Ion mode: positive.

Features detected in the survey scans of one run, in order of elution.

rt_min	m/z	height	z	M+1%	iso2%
14.27	767.892	2.4e1	-	-	-
14.27	651.406	1.8e1	-	-	-
14.27	158.963	1.8e1	-	-	-
14.28	814.390	5.2e1	-	-	-
14.28	746.538	1.4e1	-	-	-
14.29	386.189	4.3e1	-	-	-
14.29	269.182	3.4e1	-	-	-
14.29	1251.666	1.6e1	-	-	-
14.29	101.506	1.2e1	-	-	-
14.29	138.974	9.6e0	-	-	-
14.30	650.413	3.0e1	-	-	-
14.30	261.224	2.4e1	-	-	-
14.31	597.400	4.9e1	-	-	-
14.31	165.989	2.0e1	-	-	-
14.32	141.960	4.6e1	-	-	-
14.32	587.393	3.5e1	-	-	-
14.32	241.885	2.7e1	-	-	-
14.32	614.481	1.8e1	-	-	-
14.33	353.270	5.7e1	-	-	-
14.33	317.211	4.3e1	-	-	-
14.33	383.700	3.4e1	-	-	-
14.33	631.392	3.0e1	-	-	-
14.33	181.123	2.6e1	-	-	-
14.33	448.254	5.0e1	-	-	-
14.33	314.283	2.1e1	-	-	-
14.33	270.598	1.2e1	-	-	-
14.33	313.901	1.1e1	-	-	-
14.34	645.410	3.5e1	-	-	-
14.34	167.109	2.8e1	-	-	-
14.34	291.195	2.5e1	-	-	-
14.34	158.967	2.2e1	-	-	-
14.34	636.417	1.8e1	-	-	-
14.34	315.201	1.8e1	-	-	-
14.35	537.196	3.4e1	1	41	-
14.35	649.403	3.1e1	-	-	-
14.35	233.153	2.4e1	-	-	-
14.35	526.430	1.8e1	-	-	-
14.35	438.380	1.5e1	-	-	-
14.36	316.210	1.7e1	-	-	-
14.38	140.995	4.8e1	-	-	-
